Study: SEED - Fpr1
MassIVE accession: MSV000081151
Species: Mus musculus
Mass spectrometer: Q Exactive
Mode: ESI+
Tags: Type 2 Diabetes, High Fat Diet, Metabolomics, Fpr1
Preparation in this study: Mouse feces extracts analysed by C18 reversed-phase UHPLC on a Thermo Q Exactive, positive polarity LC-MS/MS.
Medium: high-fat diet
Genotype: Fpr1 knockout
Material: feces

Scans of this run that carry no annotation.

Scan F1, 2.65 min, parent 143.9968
S (over 50%) | 79.018 / 84.960 / 88.023
M (15 to 50%) | 70.013 / 102.970 / 122.019
W (up to 15%) | 56.965 / 97.008 / 120.024 / 120.981 / 121.966

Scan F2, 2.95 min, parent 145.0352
S (over 50%) | 122.019
M (15 to 50%) | 84.960 / 118.065 / 121.966
W (up to 15%) | 62.929 / 81.014 / 90.019 / 97.008 / 102.970 / 120.981

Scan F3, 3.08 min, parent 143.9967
S (over 50%) | 79.018
M (15 to 50%) | 70.013 / 84.960 / 88.023 / 122.019
W (up to 15%) | 56.965 / 102.970 / 120.024 / 120.981 / 121.966

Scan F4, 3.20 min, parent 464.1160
S (over 50%) | 359.128
M (15 to 50%) | 377.138
W (up to 15%) | 236.059 / 254.071 / 341.116 / 360.131 / 378.140 / 423.091 / 441.098

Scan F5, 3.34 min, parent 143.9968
S (over 50%) | 79.018
M (15 to 50%) | 70.013 / 84.960 / 88.023 / 122.019
W (up to 15%) | 56.965 / 102.970 / 120.024 / 121.966

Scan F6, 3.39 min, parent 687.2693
S (over 50%) | 297.123 / 464.218
M (15 to 50%) | 465.220 / 589.302
W (up to 15%) | 55.055 / 83.086 / 126.091 / 180.102 / 271.107 / 298.126 / 299.139 / 590.305

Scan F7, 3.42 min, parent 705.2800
S (over 50%) | 180.102 / 299.138
M (15 to 50%) | 303.170
W (up to 15%) | 124.076 / 300.144

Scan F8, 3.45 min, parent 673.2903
S (over 50%) | 344.173
M (15 to 50%) | 343.165 / 673.288
W (up to 15%) | 115.047 / 224.100 / 345.175 / 359.074 / 445.094 / 468.659 / 469.457 / 533.132 / 640.819

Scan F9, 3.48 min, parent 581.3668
S (over 50%) | 581.369
W (up to 15%) | 50.032 / 121.994 / 129.101 / 137.099 / 140.068 / 457.128

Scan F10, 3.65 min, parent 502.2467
S (over 50%) | 367.227 / 385.237 / 403.248
M (15 to 50%) | 331.205 / 349.216
W (up to 15%) | 227.143 / 259.133 / 321.221 / 350.218 / 368.230 / 386.238 / 404.251

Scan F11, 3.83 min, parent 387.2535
S (over 50%) | 351.232 / 369.242 / 387.248
M (15 to 50%) | 95.085 / 105.070 / 107.086 / 209.133 / 309.185 / 315.211 / 333.220
W (up to 15%) | 81.070 / 93.070 / 109.101 / 123.080 / 133.101 / 145.101 / 147.117 / 153.091 / 157.101 / 159.117 / 175.112 / 183.117 / 223.148 / 241.118 / 243.138 / 287.200 / 305.227 / 341.249

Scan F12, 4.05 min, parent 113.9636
S (over 50%) | 71.029
M (15 to 50%) | 72.937 / 80.035 / 90.948
W (up to 15%) | 62.024 / 91.001 / 96.081 / 100.024 / 113.964

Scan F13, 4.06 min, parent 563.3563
S (over 50%) | 563.358
M (15 to 50%) | 140.068
W (up to 15%) | 358.180 / 430.291 / 545.342

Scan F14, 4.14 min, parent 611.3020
S (over 50%) | 180.102 / 460.287
M (15 to 50%) | 124.043 / 181.105 / 303.169 / 304.173 / 319.241 / 337.252 / 478.299
W (up to 15%) | 124.076 / 206.085 / 209.132 / 227.143 / 317.148 / 318.153 / 338.255 / 461.291 / 496.310

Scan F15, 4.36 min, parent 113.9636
S (over 50%) | 71.029
M (15 to 50%) | 72.937 / 80.035
W (up to 15%) | 62.024 / 90.948 / 91.001 / 96.081 / 100.024 / 113.964

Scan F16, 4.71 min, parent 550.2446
S (over 50%) | 140.068 / 445.203 / 509.220
M (15 to 50%) | 141.071 / 427.192 / 463.216
W (up to 15%) | 81.070 / 95.086 / 105.070 / 109.101 / 121.101 / 147.116 / 159.117 / 268.174 / 407.165 / 409.182 / 446.207 / 481.224 / 510.226 / 527.230

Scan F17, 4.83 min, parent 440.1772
S (over 50%) | 335.189
M (15 to 50%) | 317.178 / 353.200
W (up to 15%) | 81.070 / 336.193

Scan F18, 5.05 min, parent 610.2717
S (over 50%) | 471.278
M (15 to 50%) | 472.283 / 489.289 / 569.247
W (up to 15%) | 453.268 / 551.234 / 570.243

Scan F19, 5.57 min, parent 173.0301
S (over 50%) | 122.019 / 150.014
M (15 to 50%) | 87.044 / 132.004
W (up to 15%) | 72.081 / 90.903 / 99.003 / 130.039 / 130.966 / 131.930 / 148.977 / 149.940

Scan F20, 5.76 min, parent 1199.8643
S (over 50%) | 415.282
W (up to 15%) | 413.267 / 414.270 / 416.284

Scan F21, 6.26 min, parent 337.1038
S (over 50%) | 337.104
M (15 to 50%) | 80.948
W (up to 15%) | 63.921 / 140.068 / 142.020 / 200.225 / 212.197 / 229.231 / 232.929 / 333.393

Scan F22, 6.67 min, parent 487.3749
S (over 50%) | 80.948 / 487.381
W (up to 15%) | 423.709

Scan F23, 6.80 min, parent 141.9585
S (over 50%) | 79.018 / 88.023
W (up to 15%) | 56.965 / 70.013 / 113.964

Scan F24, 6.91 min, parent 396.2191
S (over 50%) | 337.182 / 355.193
M (15 to 50%) | 335.166 / 338.185
W (up to 15%) | 57.070 / 113.000 / 169.026 / 333.149 / 353.179 / 356.196 / 378.206

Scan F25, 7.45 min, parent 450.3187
S (over 50%) | 151.075 / 450.319
M (15 to 50%) | 360.325
W (up to 15%) | 73.028 / 84.931 / 90.976 / 125.134 / 152.079 / 169.026 / 224.937 / 297.314 / 431.349 / 432.349

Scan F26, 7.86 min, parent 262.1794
S (over 50%) | 90.977 / 262.180
M (15 to 50%) | 80.948
W (up to 15%) | 58.066 / 125.167

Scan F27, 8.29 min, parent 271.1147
S (over 50%) | 271.115
M (15 to 50%) | 184.889
W (up to 15%) | 57.070 / 135.003

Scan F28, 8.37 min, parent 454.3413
S (over 50%) | 454.341
W (up to 15%) | 51.937 / 77.022 / 80.948 / 90.976 / 107.967 / 164.024 / 172.049 / 213.088 / 305.279 / 371.162 / 387.197

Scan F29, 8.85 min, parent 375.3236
S (over 50%) | 375.325
M (15 to 50%) | 90.977
W (up to 15%) | 80.948 / 136.088

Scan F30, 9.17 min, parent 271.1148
S (over 50%) | 184.889 / 271.115
M (15 to 50%) | 135.003
W (up to 15%) | 79.007 / 100.939 / 162.998 / 185.889 / 230.140

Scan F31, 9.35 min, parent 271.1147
S (over 50%) | 271.115
M (15 to 50%) | 135.003 / 184.889
W (up to 15%) | 88.088 / 115.088 / 124.087 / 162.998 / 185.889 / 225.110 / 259.136
